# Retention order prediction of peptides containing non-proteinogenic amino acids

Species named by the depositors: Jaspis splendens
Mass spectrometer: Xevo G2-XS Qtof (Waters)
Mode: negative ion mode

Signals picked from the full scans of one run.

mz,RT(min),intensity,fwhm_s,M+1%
199.807,6.44,6.6e2,1,-
195.813,6.45,1.3e3,2,-
199.803,6.46,7.1e2,3,-
195.811,6.50,1.2e3,4,-
197.808,6.54,1.7e3,2,7
199.805,6.56,6.9e2,3,-
760.376,6.57,8.9e2,4,-
759.359,6.59,3.4e3,4,37
116.928,6.60,7.4e2,1,-
760.353,6.61,7.9e2,1,-
759.347,6.62,8.5e2,1,-
743.367,6.63,6.6e2,2,-
195.812,6.63,1.1e3,8,-
197.808,6.64,1.2e3,3,-
195.817,6.64,9.0e2,1,-
195.811,6.70,9.5e2,4,-
195.810,6.78,1.3e3,3,-
197.808,6.81,1.4e3,10,-
116.926,6.83,7.5e2,1,-
195.811,6.84,1.1e3,5,-
197.814,6.87,7.3e2,1,-
195.811,6.92,1.0e3,5,-
197.805,6.94,1.2e3,1,-
197.808,6.97,1.3e3,3,-
195.812,6.99,1.1e3,5,-
199.806,6.99,7.6e2,4,-
116.929,6.99,8.3e2,4,-
195.809,7.03,1.0e3,2,-
116.929,7.03,7.8e2,2,13
199.806,7.07,6.6e2,3,-
197.808,7.11,1.2e3,5,-
199.807,7.11,6.6e2,1,-
116.928,7.12,8.4e2,4,-
195.811,7.16,8.4e2,4,-
197.809,7.21,1.3e3,3,-
195.809,7.22,6.9e2,3,-
116.931,7.24,6.5e2,1,-
116.930,7.27,7.9e2,3,-
197.808,7.30,1.2e3,6,-
197.811,7.37,1.0e3,1,-
739.238,7.39,8.0e2,5,53
741.238,7.40,8.4e2,4,-
195.811,7.41,1.2e3,5,-
739.250,7.42,6.7e2,2,-
741.234,7.46,1.1e3,3,-
199.806,7.47,6.7e2,2,-
739.239,7.48,1.2e3,2,37
195.815,7.48,8.3e2,1,-
197.808,7.50,1.3e3,9,-
195.811,7.60,9.7e2,8,-
116.928,7.65,1.1e3,4,-
293.175,7.65,1.0e3,2,-
195.809,7.67,8.0e2,1,-
293.183,7.67,7.0e2,1,-
195.812,7.70,1.1e3,2,-
293.176,7.71,1.6e3,3,-
293.179,7.74,9.6e2,2,-
116.930,7.78,8.0e2,2,-
197.814,7.83,1.0e3,1,-
197.807,7.84,9.8e2,2,-
197.810,7.86,9.0e2,1,-
309.170,7.91,8.8e2,4,-
195.811,7.92,8.4e2,7,-
197.807,7.93,1.1e3,5,-
116.928,7.97,1.2e3,6,-
197.806,7.99,1.2e3,2,-
199.805,8.01,6.6e2,3,-
197.809,8.02,9.5e2,1,-
195.811,8.05,7.8e2,1,-
197.807,8.08,7.7e2,3,-
116.930,8.09,1.1e3,1,-
197.805,8.09,7.2e2,1,-
197.808,8.10,1.1e3,1,-
195.811,8.11,8.0e2,6,-
279.160,8.12,9.6e2,3,-
195.813,8.13,7.0e2,3,-
279.158,8.17,6.5e2,1,-
279.161,8.21,1.4e3,3,-
279.158,8.22,1.0e3,2,23
195.810,8.23,7.8e2,2,-
195.815,8.26,7.0e2,1,-
279.164,8.27,8.3e2,2,-
195.810,8.27,7.6e2,2,-
195.813,8.29,7.5e2,2,-
197.807,8.36,7.2e2,1,-
745.219,8.39,2.2e3,1,-
295.158,8.39,6.6e2,1,-
746.227,8.40,9.1e2,2,-
745.244,8.40,8.1e2,1,-
116.932,8.41,9.4e2,1,-
827.181,8.42,8.0e2,4,-
754.259,8.42,6.9e2,1,-
756.252,8.42,7.4e2,2,-
755.271,8.43,7.5e2,2,-
197.807,8.43,9.0e2,2,-
747.219,8.45,1.0e3,3,-
826.184,8.45,7.8e2,0,-
746.225,8.46,1.5e3,3,-
711.261,8.48,2.1e3,1,-
744.229,8.51,1.2e3,3,-
745.242,8.51,1.3e3,1,-
197.809,8.51,1.0e3,3,-
743.212,8.52,1.2e3,1,-
754.254,8.52,9.6e2,1,-
711.243,8.52,1.8e3,2,-
754.257,8.54,1.2e3,3,-
743.225,8.54,2.8e3,3,45
827.194,8.54,9.2e2,1,-
708.251,8.55,1.3e4,12,-
745.223,8.55,4.1e3,5,38
709.247,8.55,3.6e4,12,-
755.252,8.55,2.5e3,6,-
1417.514,8.55,7.2e2,1,-
756.242,8.55,6.8e2,1,-
707.248,8.56,3.4e4,12,-
710.250,8.56,1.4e4,6,24
825.178,8.56,1.1e3,1,-
753.254,8.56,2.3e3,4,-
116.931,8.56,1.6e3,1,-
827.182,8.56,1.0e3,4,75
1417.497,8.56,7.9e2,1,-
744.232,8.56,1.1e3,2,-
756.253,8.56,1.0e3,4,30
825.188,8.57,1.1e3,3,-
741.230,8.57,7.3e2,1,-
195.810,8.57,6.6e2,1,-
747.229,8.57,1.0e3,1,-
746.237,8.58,1.4e3,0,-
825.200,8.58,7.2e2,1,-
711.270,8.58,9.6e2,1,-
197.808,8.58,9.0e2,2,-
825.182,8.59,9.4e2,1,-
746.220,8.59,8.2e2,1,-
745.237,8.60,1.3e3,1,43
746.230,8.61,7.8e2,1,-
197.811,8.62,7.5e2,1,-
711.265,8.62,8.4e2,1,26
745.216,8.64,7.9e2,2,-
197.808,8.65,7.6e2,1,-
745.224,8.65,8.2e2,1,-
197.813,8.65,6.8e2,1,-
197.809,8.71,8.6e2,5,-
197.806,8.73,7.9e2,3,-
197.808,8.87,1.1e3,1,-
195.809,8.96,7.0e2,1,-
197.814,8.97,7.3e2,1,-
197.810,9.01,7.3e2,1,-
438.267,9.06,9.5e2,1,-
526.316,9.09,2.1e3,4,-
526.331,9.11,9.8e2,2,-
197.806,9.12,7.3e2,5,-
438.266,9.14,6.6e2,2,-
527.315,9.15,6.7e2,1,-
438.260,9.17,6.7e2,1,-
197.808,9.17,6.9e2,1,-
527.316,9.18,6.5e2,1,-
438.254,9.19,7.0e2,1,-
527.331,9.20,6.8e2,1,-
526.317,9.22,3.6e3,6,26
197.813,9.26,7.2e2,1,-
197.807,9.29,6.9e2,1,-
116.933,9.34,8.5e2,1,-
526.322,9.34,7.5e2,1,-
116.928,9.40,2.0e3,7,-
100.933,9.53,7.2e2,4,-
100.934,9.74,7.3e2,2,-
197.807,9.82,6.5e2,2,-
100.933,9.84,9.6e2,6,-
100.937,9.85,6.5e2,1,-
100.936,9.91,1.0e3,1,-
195.813,9.95,6.6e2,1,-
554.356,10.31,7.0e2,2,-
554.347,10.32,9.4e2,2,-
554.353,10.38,6.8e2,2,28
100.934,10.53,1.2e3,2,-
100.935,10.75,1.7e3,1,-
195.812,10.76,1.0e3,1,-
195.810,10.78,9.2e2,1,-
199.807,10.83,9.2e2,1,-
195.811,10.85,1.2e3,7,-
134.893,10.87,1.0e3,1,-
216.853,10.88,1.2e3,2,-
197.804,10.88,7.5e2,1,-
117.929,10.89,9.9e2,3,-
134.896,10.89,6.5e2,1,-
101.938,10.89,8.1e2,1,-
116.929,10.89,8.1e3,7,-
134.899,10.90,7.0e2,2,-
271.228,10.91,7.6e2,2,-
200.858,10.94,8.5e2,3,-
199.806,10.94,9.8e2,1,-
199.804,10.96,1.0e3,2,-
200.860,10.96,1.4e3,1,-
277.182,10.97,1.2e3,2,-
134.895,10.98,8.8e2,6,-
101.933,10.98,1.2e3,3,-
144.923,10.98,1.3e3,6,-
277.178,10.98,9.6e2,1,-
199.807,10.99,9.6e2,1,-
277.181,10.99,1.3e3,2,-
234.819,10.99,7.4e2,3,-
200.857,11.00,1.4e3,3,-
197.808,11.01,2.8e3,9,-
199.805,11.01,1.4e3,3,-
771.521,11.02,8.1e2,1,-
377.273,11.02,7.6e2,1,-
99.926,11.02,1.3e3,9,-
115.920,11.02,1.4e3,6,-
195.811,11.04,2.1e3,12,-
277.181,11.04,6.6e2,2,-
761.497,11.04,6.6e2,1,26
200.860,11.05,1.5e3,4,-
199.811,11.05,8.9e2,1,-
772.534,11.06,6.9e2,3,-
134.894,11.09,8.2e2,3,-
115.921,11.10,1.1e3,3,-
197.807,11.13,1.4e3,5,-
115.923,11.14,8.6e2,1,-
771.529,11.16,1.5e3,7,-
178.842,11.18,7.8e2,1,-
745.512,11.19,7.4e2,1,-
112.986,11.21,6.6e2,3,-
772.541,11.22,7.3e2,1,-
182.986,11.22,7.1e2,1,-
772.533,11.23,6.8e2,5,-
101.933,11.23,1.2e3,5,-
134.895,11.23,7.8e2,8,12
771.524,11.24,1.3e3,1,-
112.986,11.26,7.2e2,2,-
234.820,11.33,8.4e2,1,-
98.939,11.38,8.5e2,2,-
234.821,11.38,7.0e2,2,-
201.856,11.40,6.6e2,2,-
234.819,11.41,9.5e2,1,-
228.853,11.42,7.1e2,3,-
234.823,11.42,9.2e2,3,-
106.041,11.45,2.2e3,2,-
101.934,11.45,2.0e3,14,-
134.892,11.45,6.5e2,4,-
327.255,11.47,1.5e3,3,31
115.924,11.48,1.4e3,1,-
112.984,11.52,6.5e2,3,-
98.939,11.52,9.1e2,5,-
201.863,11.52,6.8e2,1,-
201.858,11.53,8.3e2,4,-
234.821,11.54,9.9e2,2,-
102.931,11.55,9.1e2,2,-
201.861,11.55,9.6e2,3,-
228.855,11.55,8.4e2,1,-
145.925,11.58,7.2e2,1,-
201.866,11.60,7.0e2,1,21
234.826,11.61,6.7e2,1,-
199.852,11.61,9.8e2,1,-
102.932,11.61,6.5e2,2,-
201.856,11.62,6.7e2,2,-
234.821,11.65,7.1e2,2,-
99.931,11.65,7.6e2,1,-
144.931,11.72,9.3e2,1,-
637.161,11.74,6.6e2,1,35
234.821,11.75,7.1e2,4,-
134.893,11.76,7.7e2,1,-
408.246,11.78,9.1e2,1,-
201.859,11.79,1.1e3,1,-
134.894,11.79,8.7e2,11,15
201.858,11.81,1.0e3,1,-
228.855,11.81,7.8e2,5,-
407.248,11.81,1.3e4,5,-
408.250,11.82,4.6e3,5,-
234.819,11.83,9.6e2,5,-
101.940,11.84,7.4e2,1,-
409.247,11.85,2.2e3,5,-
98.939,11.85,8.7e2,7,-
355.288,11.87,1.2e3,3,-
234.818,11.87,6.5e2,1,-
234.823,11.88,6.9e2,1,-
355.282,11.89,7.9e2,1,-
201.856,11.89,9.7e2,1,-
115.922,11.90,2.3e3,1,-
201.859,11.90,9.2e2,4,-
355.284,11.90,6.5e2,2,-
199.851,11.91,7.2e2,4,-
234.818,11.91,8.1e2,4,-
101.939,11.93,7.5e2,1,-
201.858,11.94,9.8e2,7,-
106.041,11.96,1.3e3,2,-
101.937,11.97,9.6e2,1,-
106.038,11.99,7.3e2,3,-
102.932,12.00,7.2e2,2,-
106.042,12.04,1.0e3,0,-
199.852,12.04,6.5e2,1,-
106.040,12.08,7.2e2,1,-
201.859,12.09,9.7e2,6,-
201.864,12.11,9.5e2,1,-
106.040,12.12,9.9e2,1,-
101.938,12.12,8.2e2,1,-
234.820,12.13,6.8e2,0,-
99.931,12.13,7.8e2,1,-
228.854,12.16,6.9e2,2,-
106.041,12.17,8.2e2,2,-
98.939,12.18,8.6e2,12,-
234.822,12.19,7.8e2,1,-
201.856,12.20,1.1e3,3,-
201.859,12.23,8.9e2,6,-
773.544,12.26,7.9e2,3,-
182.993,12.27,7.0e2,1,-
198.869,12.28,6.9e2,1,-
115.924,12.32,1.1e3,1,-
199.852,12.36,9.1e2,1,-
201.859,12.36,8.1e2,3,-
773.536,12.36,6.8e2,1,-
201.863,12.37,8.6e2,2,-
134.894,12.39,7.3e2,1,-
102.932,12.39,6.5e2,1,-
228.854,12.40,6.6e2,5,-
98.940,12.43,9.5e2,2,-
116.934,12.46,6.7e2,2,-
106.040,12.49,1.3e3,2,-
98.939,12.50,7.4e2,3,-
199.851,12.52,6.5e2,2,-
134.894,12.55,7.1e2,2,-
115.927,12.56,6.5e2,1,-
106.040,12.56,8.6e2,1,-
199.852,12.59,8.5e2,2,-
102.931,12.60,7.1e2,3,-
115.920,12.61,2.8e3,10,-
228.853,12.62,1.1e3,4,-
144.924,12.62,3.7e3,14,-
117.928,12.63,7.3e2,1,-
100.934,12.63,2.0e4,86,-
102.933,12.63,9.6e2,1,-
201.859,12.64,2.1e3,4,-
199.857,12.64,9.7e2,1,-
198.864,12.64,9.4e2,2,-
200.859,12.64,8.0e3,7,-
202.857,12.64,7.1e2,2,-
99.925,12.65,2.9e3,8,-
199.851,12.65,1.2e3,5,-
234.819,12.65,7.5e2,3,-
101.933,12.66,2.9e3,10,-
145.922,12.66,8.1e2,4,-
184.864,12.66,1.4e3,2,-
383.708,12.67,6.9e2,2,-
98.939,12.67,1.0e3,5,-
112.987,12.67,7.9e2,0,-
228.857,12.67,1.0e3,2,-
201.860,12.71,1.5e3,2,-
199.855,12.75,6.5e2,2,-
228.855,12.76,6.8e2,3,-
485.285,12.76,1.1e3,1,-
339.201,12.76,4.4e3,1,21
116.928,12.77,5.0e3,1,-
390.870,12.77,1.5e3,1,24
325.182,12.77,1.4e3,1,-
143.950,12.77,9.3e2,1,-
475.807,12.77,8.5e2,2,37
344.859,12.77,2.8e3,1,29
157.932,12.77,2.2e3,4,11
362.876,12.77,1.5e3,4,-
129.936,12.77,1.4e3,2,-
186.934,12.77,8.9e2,2,-
102.933,12.77,3.5e3,1,-
344.864,12.77,3.3e3,2,25
141.936,12.77,1.1e3,3,-
555.290,12.77,9.5e2,2,-
306.863,12.77,6.6e2,2,-
425.799,12.77,2.0e3,1,-
490.786,12.77,1.1e3,1,-
106.041,12.77,1.3e3,0,-
206.876,12.77,1.2e3,1,-
488.789,12.77,1.2e3,1,-
104.929,12.77,1.1e3,2,-
143.955,12.77,9.2e2,1,-
351.865,12.77,8.1e2,2,-
146.923,12.77,2.4e3,1,-
208.870,12.77,9.1e2,1,-
104.928,12.77,8.9e2,1,-
340.861,12.78,3.4e3,1,8
217.882,12.78,1.6e3,1,-
427.796,12.78,1.2e3,1,37
296.872,12.78,1.0e3,1,-
250.864,12.78,9.3e2,1,-
300.870,12.78,8.8e2,1,-
148.919,12.78,8.1e2,1,-
305.865,12.78,2.8e3,1,-
436.805,12.78,8.6e2,1,-
418.792,12.78,7.9e2,1,-
305.861,12.78,2.6e3,2,-
307.858,12.78,1.4e3,2,-
325.185,12.78,9.2e2,1,-
174.864,12.78,7.0e2,2,-
192.931,12.78,6.8e2,1,-
342.873,12.78,7.8e2,1,-
344.866,12.79,2.0e3,2,-
300.873,12.79,6.8e2,1,-
213.866,12.79,6.5e2,1,-
362.869,12.79,1.2e3,1,-
316.868,12.79,7.9e2,5,-
143.952,12.80,7.9e2,3,-
129.939,12.80,1.2e3,1,-
232.935,12.80,7.8e2,2,-
